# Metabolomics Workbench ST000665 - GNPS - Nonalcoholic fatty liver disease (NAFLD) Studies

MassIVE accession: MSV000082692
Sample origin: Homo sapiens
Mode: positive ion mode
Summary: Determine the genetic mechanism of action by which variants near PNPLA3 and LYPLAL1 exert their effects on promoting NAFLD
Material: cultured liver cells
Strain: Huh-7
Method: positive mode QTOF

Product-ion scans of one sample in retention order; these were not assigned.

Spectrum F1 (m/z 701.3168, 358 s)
<pre>
184.0735 | 1.000
539.5240 | 0.045
559.4724 | 0.042
560.4772 | 0.357
</pre>

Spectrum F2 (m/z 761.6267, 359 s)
<pre>
184.0734 | 0.317
703.5743 | 1.000
</pre>

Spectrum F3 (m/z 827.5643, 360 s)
<pre>
184.0723 | 0.437
185.0748 | 0.035
627.5314 | 0.086
628.5375 | 0.319
633.5047 | 0.033
768.5558 | 0.069
769.5574 | 1.000
809.5862 | 0.172
</pre>

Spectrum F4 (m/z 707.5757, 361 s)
<pre>
125.0006 | 0.049
184.0742 | 1.000
185.0771 | 0.335
705.2714 | 0.058
</pre>

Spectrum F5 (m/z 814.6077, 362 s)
<pre>
184.0741 | 0.162
629.5435 | 0.114
756.5540 | 1.000
814.5993 | 0.268
</pre>

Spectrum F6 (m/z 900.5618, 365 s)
<pre>
184.0740 | 0.128
706.5390 | 1.000
900.5676 | 0.242
</pre>

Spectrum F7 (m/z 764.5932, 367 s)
<pre>
184.0735 | 0.075
337.2745 | 0.048
339.2899 | 0.102
623.5011 | 1.000
706.5378 | 0.323
</pre>

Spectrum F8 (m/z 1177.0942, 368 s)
<pre>
369.3513 | 1.000
386.3756 | 0.044
404.3889 | 0.980
790.7425 | 0.365
</pre>

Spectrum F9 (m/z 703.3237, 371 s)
<pre>
184.0737 | 1.000
561.4910 | 0.046
562.4922 | 0.377
685.5682 | 0.051
</pre>

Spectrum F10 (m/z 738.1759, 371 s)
<pre>
184.0742 | 0.113
185.0736 | 0.076
313.2714 | 0.048
450.2921 | 0.070
476.3105 | 0.060
478.3281 | 0.068
522.5292 | 0.043
549.4846 | 0.032
597.4852 | 1.000
684.4612 | 0.054
721.5504 | 0.096
732.5605 | 0.092
733.5623 | 0.045
</pre>

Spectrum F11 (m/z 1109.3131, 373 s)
<pre>
184.0734 | 0.099
695.4622 | 0.092
720.5533 | 0.082
732.5530 | 1.000
733.5557 | 0.104
754.5349 | 0.951
755.5415 | 0.089
1109.3103 | 0.214
</pre>

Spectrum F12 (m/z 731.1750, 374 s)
<pre>
184.0732 | 1.000
185.0761 | 0.134
705.5905 | 0.030
728.5648 | 0.031
729.5795 | 0.031
</pre>

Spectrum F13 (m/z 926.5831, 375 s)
<pre>
184.0741 | 0.119
732.5541 | 1.000
926.5799 | 0.220
</pre>

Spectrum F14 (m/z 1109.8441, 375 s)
<pre>
184.0742 | 0.131
695.4695 | 0.044
720.5510 | 0.308
721.5554 | 0.124
732.5537 | 1.000
733.5543 | 0.552
754.5370 | 0.524
755.5385 | 0.266
</pre>

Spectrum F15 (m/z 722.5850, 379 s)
<pre>
184.0741 | 1.000
185.0773 | 0.327
186.0784 | 0.134
720.2499 | 0.034
</pre>

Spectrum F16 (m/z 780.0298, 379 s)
<pre>
184.0737 | 0.693
185.0765 | 0.095
575.5031 | 0.045
597.4836 | 0.162
721.4791 | 0.206
721.5525 | 0.071
733.5483 | 0.039
758.5711 | 0.620
759.5736 | 1.000
760.5749 | 0.424
</pre>

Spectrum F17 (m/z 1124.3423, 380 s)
<pre>
184.0726 | 0.085
732.5539 | 0.578
733.5554 | 0.134
734.5596 | 0.040
758.5687 | 1.000
759.5709 | 0.097
782.5741 | 0.054
783.5729 | 0.054
</pre>

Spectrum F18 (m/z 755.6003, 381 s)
<pre>
146.9826 | 0.046
184.0730 | 0.819
185.0758 | 0.110
186.0757 | 0.036
550.4885 | 0.099
571.4604 | 0.039
572.4753 | 0.340
614.5148 | 0.228
695.4573 | 0.048
696.4678 | 0.432
732.5532 | 0.441
733.5553 | 1.000
734.5610 | 0.877
735.5665 | 0.342
</pre>

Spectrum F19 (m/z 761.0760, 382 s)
<pre>
124.9997 | 0.046
184.0736 | 1.000
185.0766 | 0.335
186.0778 | 0.152
746.5688 | 0.041
758.5679 | 0.046
</pre>

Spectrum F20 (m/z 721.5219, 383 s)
<pre>
125.0002 | 0.047
184.0738 | 1.000
185.0766 | 0.323
719.2426 | 0.062
</pre>

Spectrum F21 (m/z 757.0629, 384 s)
<pre>
125.0003 | 0.032
184.0735 | 1.000
185.0760 | 0.073
571.4666 | 0.032
597.4896 | 0.050
721.4964 | 0.045
722.4909 | 0.059
732.5514 | 0.230
733.5616 | 0.171
754.5388 | 0.285
755.5377 | 0.218
</pre>

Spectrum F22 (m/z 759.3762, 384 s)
<pre>
86.0981 | 0.040
125.0005 | 0.092
184.0738 | 1.000
184.8515 | 0.035
184.9641 | 0.066
185.0763 | 0.332
757.1399 | 0.148
</pre>

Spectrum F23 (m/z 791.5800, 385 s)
<pre>
606.5555 | 0.068
649.5208 | 0.151
650.5215 | 1.000
</pre>

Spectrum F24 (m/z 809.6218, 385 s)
<pre>
125.0003 | 0.052
184.0742 | 1.000
185.0771 | 0.308
806.9917 | 0.108
</pre>

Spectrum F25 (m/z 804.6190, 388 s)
<pre>
184.0730 | 0.254
576.5078 | 0.035
605.5512 | 0.045
649.5172 | 0.129
717.5214 | 0.030
746.5687 | 1.000
</pre>

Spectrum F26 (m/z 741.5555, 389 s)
<pre>
313.2754 | 0.104
314.2794 | 0.091
599.5049 | 0.161
600.5062 | 1.000
</pre>

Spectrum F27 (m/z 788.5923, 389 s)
<pre>
164.0092 | 0.007
184.0733 | 0.145
185.0770 | 0.052
186.0785 | 0.052
187.0804 | 0.011
603.5337 | 0.049
625.5248 | 0.014
647.5031 | 0.116
665.5019 | 0.005
745.4807 | 0.051
768.5549 | 0.009
784.5842 | 0.037
786.0298 | 0.008
788.5979 | 1.000
</pre>

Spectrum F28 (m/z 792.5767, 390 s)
<pre>
607.5583 | 0.038
649.5192 | 0.083
650.5236 | 0.160
651.5281 | 1.000
</pre>

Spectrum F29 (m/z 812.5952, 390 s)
<pre>
184.0733 | 0.124
185.0762 | 0.033
186.0774 | 0.034
341.3064 | 0.012
626.5141 | 0.006
626.5358 | 0.010
627.5383 | 0.105
671.4965 | 0.013
671.5358 | 0.007
767.5427 | 0.017
769.4712 | 0.015
794.5879 | 0.011
808.5893 | 0.019
812.6000 | 1.000
</pre>

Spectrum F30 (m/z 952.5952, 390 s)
<pre>
184.0730 | 0.113
758.5706 | 1.000
952.5978 | 0.242
</pre>

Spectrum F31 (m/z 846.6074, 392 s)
<pre>
184.0736 | 0.188
746.5737 | 0.024
747.5732 | 0.104
759.5738 | 0.066
788.6007 | 0.016
846.5999 | 1.000
</pre>

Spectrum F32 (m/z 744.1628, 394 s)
<pre>
184.0735 | 0.040
601.5186 | 0.139
602.5230 | 0.815
603.5258 | 1.000
</pre>

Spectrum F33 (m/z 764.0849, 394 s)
<pre>
184.0723 | 0.134
579.5347 | 0.231
601.5276 | 0.080
602.5179 | 0.039
603.5270 | 0.038
623.5026 | 1.000
721.4848 | 0.062
742.5355 | 0.038
746.5726 | 0.081
747.5741 | 0.059
758.5665 | 0.121
759.5771 | 0.099
</pre>

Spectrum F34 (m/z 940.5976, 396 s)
<pre>
184.0736 | 0.104
746.5704 | 1.000
940.5994 | 0.236
</pre>

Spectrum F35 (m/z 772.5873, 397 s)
<pre>
86.0977 | 0.017
125.0002 | 0.040
184.0733 | 0.444
184.8509 | 0.014
184.9633 | 0.034
185.1682 | 0.015
508.3394 | 0.013
522.3542 | 0.015
770.1092 | 0.070
772.5808 | 1.000
</pre>

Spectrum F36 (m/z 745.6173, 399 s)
<pre>
184.0728 | 0.162
602.5208 | 0.265
603.5222 | 0.219
604.5259 | 1.000
727.5912 | 0.043
734.5693 | 0.098
</pre>

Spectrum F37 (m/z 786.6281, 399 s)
<pre>
124.9991 | 0.038
184.0731 | 1.000
185.0760 | 0.395
186.0775 | 0.159
784.0665 | 0.073
</pre>

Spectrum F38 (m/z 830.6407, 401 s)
<pre>
184.0723 | 0.175
772.5813 | 1.000
830.6458 | 0.309
</pre>

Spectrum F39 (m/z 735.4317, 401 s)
<pre>
86.0986 | 0.043
125.0012 | 0.101
184.0741 | 1.000
184.8521 | 0.042
184.9646 | 0.071
185.0767 | 0.372
496.3397 | 0.034
497.3438 | 0.047
733.2207 | 0.129
</pre>

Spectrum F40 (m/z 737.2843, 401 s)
<pre>
125.0012 | 0.036
184.0744 | 1.000
185.0774 | 0.385
186.0788 | 0.271
187.0826 | 0.034
</pre>

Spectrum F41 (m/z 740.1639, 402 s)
<pre>
184.0736 | 0.058
185.0796 | 0.039
186.0781 | 0.042
313.2756 | 0.076
599.5019 | 1.000
</pre>

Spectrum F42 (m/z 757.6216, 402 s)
<pre>
184.0744 | 0.432
552.5063 | 0.019
574.4899 | 0.043
614.5245 | 0.035
615.5253 | 0.028
616.5286 | 0.157
698.4831 | 0.068
734.5660 | 0.031
735.5709 | 0.067
736.5746 | 0.058
737.5760 | 0.023
757.6150 | 1.000
</pre>

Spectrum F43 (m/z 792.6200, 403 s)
<pre>
184.0738 | 0.052
365.3062 | 0.086
651.5347 | 1.000
734.5698 | 0.136
784.5850 | 0.043
</pre>

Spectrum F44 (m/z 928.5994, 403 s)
<pre>
184.0729 | 0.102
734.5660 | 1.000
928.5974 | 0.213
</pre>

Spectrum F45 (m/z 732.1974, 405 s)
<pre>
184.0740 | 1.000
185.0764 | 0.035
589.5219 | 0.070
590.5252 | 0.268
591.5256 | 0.566
</pre>

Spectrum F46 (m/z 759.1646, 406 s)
<pre>
184.0739 | 1.000
185.0770 | 0.108
735.5667 | 0.044
756.1565 | 0.034
756.5498 | 0.055
757.5562 | 0.065
</pre>

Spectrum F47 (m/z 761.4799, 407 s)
<pre>
86.0980 | 0.047
125.0005 | 0.107
184.0735 | 1.000
184.8522 | 0.083
184.9630 | 0.060
185.0757 | 0.381
497.3448 | 0.047
578.5200 | 0.033
759.1500 | 0.189
</pre>

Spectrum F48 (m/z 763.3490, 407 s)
<pre>
125.0001 | 0.041
184.0742 | 1.000
185.0771 | 0.403
186.0780 | 0.270
187.0806 | 0.032
748.5873 | 0.045
760.5876 | 0.046
761.1511 | 0.036
761.5936 | 0.039
</pre>

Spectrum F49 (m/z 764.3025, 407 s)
<pre>
125.0003 | 0.036
184.0737 | 1.000
185.0768 | 0.450
186.0780 | 0.406
187.0816 | 0.082
748.5880 | 0.041
749.5848 | 0.074
750.5961 | 0.040
760.5826 | 0.051
761.5934 | 0.089
762.5891 | 0.047
</pre>

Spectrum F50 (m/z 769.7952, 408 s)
<pre>
184.0743 | 0.291
185.0769 | 0.032
627.5367 | 0.043
628.5405 | 0.571
760.5871 | 0.980
761.5904 | 1.000
762.5948 | 0.108
</pre>

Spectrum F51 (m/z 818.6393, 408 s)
<pre>
184.0743 | 0.158
677.5482 | 0.169
760.5878 | 1.000
818.6346 | 0.132
</pre>

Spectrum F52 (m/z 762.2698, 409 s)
<pre>
86.0978 | 0.030
125.0005 | 0.069
184.0741 | 1.000
185.0768 | 0.405
186.0785 | 0.141
760.1434 | 0.060
</pre>

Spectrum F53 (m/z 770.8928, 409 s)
<pre>
184.0738 | 0.246
185.0770 | 0.039
627.5345 | 0.084
628.5347 | 0.111
629.5407 | 1.000
760.5840 | 0.240
761.5856 | 0.604
762.5918 | 0.597
763.5941 | 0.260
</pre>

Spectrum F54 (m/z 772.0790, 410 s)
<pre>
184.0730 | 1.000
599.4972 | 0.114
600.5017 | 0.072
630.5444 | 0.096
723.4929 | 0.116
724.4968 | 0.104
760.5841 | 0.823
761.5891 | 0.673
762.5911 | 0.067
763.5920 | 0.032
772.0771 | 0.103
</pre>

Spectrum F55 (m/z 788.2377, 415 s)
<pre>
125.0004 | 0.061
184.0742 | 1.000
185.0771 | 0.341
186.0786 | 0.088
786.0744 | 0.042
</pre>

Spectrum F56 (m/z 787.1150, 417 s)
<pre>
86.0982 | 0.039
125.0006 | 0.081
184.0739 | 1.000
185.0765 | 0.106
784.0792 | 0.045
785.0803 | 0.037
</pre>

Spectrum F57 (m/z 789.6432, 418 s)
<pre>
184.0739 | 1.000
185.0769 | 0.421
186.0783 | 0.303
187.0806 | 0.040
774.6031 | 0.036
775.6038 | 0.034
786.6022 | 0.044
787.0822 | 0.065
787.6068 | 0.047
</pre>

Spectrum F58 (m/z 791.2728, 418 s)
<pre>
184.0739 | 1.000
185.0766 | 0.450
186.0781 | 0.528
187.0805 | 0.112
606.5513 | 0.268
649.5116 | 0.108
650.5256 | 0.686
748.4987 | 0.166
748.5322 | 0.204
761.5808 | 0.097
774.5948 | 0.132
786.5879 | 0.108
786.6149 | 0.108
789.6108 | 0.128
</pre>

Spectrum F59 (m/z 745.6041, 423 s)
<pre>
603.5353 | 0.224
604.5365 | 1.000
</pre>

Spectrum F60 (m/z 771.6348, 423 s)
<pre>
184.0736 | 0.052
341.3052 | 0.030
342.3094 | 0.056
343.3123 | 0.049
628.5393 | 0.240
629.5424 | 0.220
630.5452 | 1.000
</pre>

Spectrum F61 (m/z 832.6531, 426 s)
<pre>
184.0731 | 0.166
774.6013 | 1.000
832.6473 | 0.167
</pre>

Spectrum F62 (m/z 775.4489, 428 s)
<pre>
125.0001 | 0.060
184.0736 | 1.000
185.0764 | 0.359
773.1166 | 0.115
</pre>

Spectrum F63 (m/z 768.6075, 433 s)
<pre>
341.3062 | 0.127
627.5327 | 1.000
</pre>

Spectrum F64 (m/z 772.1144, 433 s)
<pre>
184.0730 | 0.038
629.5521 | 0.121
630.5536 | 1.000
631.5581 | 0.381
</pre>

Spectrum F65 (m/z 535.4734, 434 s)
<pre>
252.2685 | 0.082
253.2729 | 0.114
264.2688 | 0.933
265.2715 | 1.000
282.2776 | 0.148
283.2818 | 0.144
505.5194 | 0.068
517.5159 | 0.210
535.4665 | 0.376
</pre>

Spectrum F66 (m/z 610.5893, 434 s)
<pre>
59.0629 | 0.052
310.2478 | 0.033
311.2572 | 0.304
312.2618 | 0.465
313.2652 | 0.303
337.2737 | 0.145
338.2774 | 0.287
339.2822 | 0.287
340.2946 | 0.086
341.2974 | 0.069
575.4952 | 1.000
593.5062 | 0.216
</pre>

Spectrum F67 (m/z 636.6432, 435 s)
<pre>
254.2484 | 0.048
281.2932 | 0.077
282.2797 | 0.142
299.3070 | 0.099
310.3107 | 0.050
327.3362 | 0.032
537.5353 | 1.000
636.6395 | 0.441
</pre>

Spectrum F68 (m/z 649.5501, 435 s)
<pre>
59.0631 | 0.494
550.5467 | 0.044
631.5327 | 0.047
632.4811 | 0.047
649.5460 | 1.000
</pre>

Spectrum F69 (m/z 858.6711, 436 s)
<pre>
184.0732 | 0.140
800.6149 | 1.000
858.6617 | 0.224
</pre>

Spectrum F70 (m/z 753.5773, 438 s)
<pre>
295.3198 | 0.082
361.2737 | 0.764
362.2772 | 1.000
363.2893 | 0.279
364.2929 | 0.328
390.2768 | 0.179
391.2801 | 0.189
392.2927 | 0.483
393.2956 | 0.474
484.2811 | 0.065
485.2815 | 0.080
559.5162 | 0.138
612.5417 | 0.799
735.5505 | 0.086
</pre>

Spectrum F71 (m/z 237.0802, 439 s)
<pre>
88.9368 | 0.054
114.9533 | 0.049
116.9686 | 1.000
134.9781 | 0.078
195.0360 | 0.859
237.0826 | 0.363
</pre>

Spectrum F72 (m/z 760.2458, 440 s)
<pre>
184.0741 | 1.000
185.0771 | 0.066
618.5540 | 0.045
619.5560 | 0.102
758.1607 | 0.032
</pre>

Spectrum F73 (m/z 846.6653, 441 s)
<pre>
184.0737 | 0.130
705.5791 | 0.113
788.6154 | 1.000
846.6642 | 0.166
</pre>

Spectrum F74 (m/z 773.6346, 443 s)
<pre>
184.0732 | 0.099
342.3085 | 0.062
343.3122 | 0.049
630.5536 | 0.241
631.5566 | 0.202
632.5601 | 1.000
</pre>

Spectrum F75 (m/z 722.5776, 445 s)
<pre>
579.5345 | 0.117
580.5396 | 0.163
581.5419 | 1.000
</pre>

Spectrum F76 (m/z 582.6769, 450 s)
<pre>
270.2440 | 0.151
282.2809 | 0.035
283.2301 | 0.103
285.2386 | 0.068
298.2760 | 0.090
309.2405 | 0.151
311.2593 | 0.549
313.2737 | 1.000
326.3085 | 0.070
339.2894 | 0.156
537.5353 | 0.170
547.4722 | 0.981
549.4900 | 0.109
565.5773 | 0.135
</pre>

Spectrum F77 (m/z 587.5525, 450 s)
<pre>
286.2466 | 0.095
287.2479 | 0.102
311.2581 | 0.049
312.2611 | 0.139
313.2670 | 0.229
314.2741 | 0.244
315.2804 | 0.192
316.2829 | 0.092
340.2926 | 0.085
341.2960 | 0.121
342.2988 | 0.073
550.4911 | 0.072
552.4968 | 1.000
570.5064 | 0.087
</pre>

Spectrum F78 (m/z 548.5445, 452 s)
<pre>
224.2373 | 0.020
236.2359 | 0.234
250.2477 | 0.011
252.2675 | 0.043
254.2516 | 0.042
264.2687 | 0.339
282.2762 | 0.080
518.5529 | 0.010
530.5355 | 0.091
548.5372 | 1.000
</pre>

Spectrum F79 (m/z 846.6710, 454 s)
<pre>
184.0732 | 0.131
705.5822 | 0.101
788.6157 | 1.000
846.6627 | 0.154
</pre>

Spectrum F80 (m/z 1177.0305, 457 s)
<pre>
311.2587 | 0.301
313.2744 | 0.210
339.2902 | 0.328
549.4882 | 0.264
567.4974 | 0.062
575.5039 | 0.525
584.5256 | 0.424
593.5150 | 0.168
610.5399 | 1.000
1177.0343 | 0.150
</pre>

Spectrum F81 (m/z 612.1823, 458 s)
<pre>
311.2590 | 0.354
312.2626 | 0.495
313.2668 | 0.246
314.2770 | 0.072
338.2782 | 0.053
339.2903 | 0.428
340.2938 | 0.679
341.2968 | 0.323
575.5032 | 0.036
576.5076 | 0.562
577.5109 | 1.000
594.5172 | 0.048
595.5217 | 0.104
612.1832 | 0.114
</pre>

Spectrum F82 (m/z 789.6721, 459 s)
<pre>
86.0975 | 0.030
125.0003 | 0.074
184.0736 | 1.000
185.0762 | 0.402
525.3731 | 0.030
787.0934 | 0.132
</pre>

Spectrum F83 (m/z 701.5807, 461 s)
<pre>
59.0627 | 0.198
184.0742 | 0.116
327.0837 | 0.022
383.1392 | 0.099
439.2040 | 0.209
495.2650 | 0.424
551.3274 | 0.327
603.5210 | 0.015
607.3939 | 0.272
616.4926 | 0.046
663.4587 | 0.053
666.5252 | 0.021
684.5347 | 0.022
701.5791 | 1.000
</pre>

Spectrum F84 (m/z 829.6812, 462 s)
<pre>
184.0729 | 0.185
185.0753 | 0.010
631.6229 | 0.015
648.6257 | 0.017
649.6310 | 0.114
666.6397 | 0.032
667.6411 | 0.230
811.6804 | 0.031
829.6739 | 1.000
</pre>

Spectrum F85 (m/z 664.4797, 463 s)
<pre>
282.2796 | 0.105
299.3069 | 0.070
310.3118 | 0.132
327.3402 | 0.084
439.2049 | 0.112
440.2067 | 0.150
495.2672 | 0.243
496.2705 | 0.543
551.3305 | 0.120
552.3336 | 0.571
565.5687 | 1.000
607.3945 | 0.084
608.3962 | 0.726
646.6156 | 0.136
</pre>

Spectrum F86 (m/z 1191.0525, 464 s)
<pre>
299.2577 | 0.082
311.2594 | 0.127
313.2742 | 0.263
325.2748 | 0.047
337.2748 | 0.075
339.2908 | 0.323
563.5046 | 0.374
575.5047 | 0.470
581.5132 | 0.090
593.5174 | 0.077
598.5417 | 0.569
610.5416 | 1.000
636.5571 | 0.096
1191.0477 | 0.192
</pre>

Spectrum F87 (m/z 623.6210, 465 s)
<pre>
59.0632 | 0.307
282.2791 | 0.015
299.2592 | 0.011
300.2599 | 0.009
310.3100 | 0.016
313.2727 | 0.044
314.2777 | 0.051
565.5650 | 0.138
587.5483 | 0.015
588.5054 | 0.050
606.5132 | 0.011
621.6351 | 0.019
623.6180 | 1.000
</pre>

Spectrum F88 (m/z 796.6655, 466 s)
<pre>
184.0733 | 0.594
250.2545 | 0.113
262.2534 | 0.073
264.2690 | 0.042
369.3389 | 0.045
598.5887 | 0.106
616.5998 | 0.445
634.6157 | 0.056
655.5656 | 1.000
737.5231 | 0.059
778.6565 | 0.845
</pre>

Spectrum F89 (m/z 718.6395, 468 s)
<pre>
83.0878 | 0.031
100.1137 | 0.338
184.0741 | 0.163
319.1946 | 0.036
327.2916 | 0.031
577.5167 | 0.818
603.5526 | 0.041
658.4865 | 0.079
718.6336 | 1.000
</pre>

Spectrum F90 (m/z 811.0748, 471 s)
<pre>
184.0740 | 0.370
264.2681 | 0.310
612.6070 | 0.148
626.5844 | 0.068
627.5319 | 0.125
627.5883 | 0.426
630.6160 | 0.521
631.6193 | 0.049
648.6273 | 0.050
669.5822 | 0.334
670.5829 | 0.113
750.5854 | 0.047
751.5770 | 0.805
792.6700 | 1.000
</pre>

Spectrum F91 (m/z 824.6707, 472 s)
<pre>
184.0737 | 0.155
641.5487 | 0.081
652.5927 | 0.077
683.5952 | 1.000
765.5388 | 0.099
776.5907 | 0.124
813.6799 | 0.358
</pre>
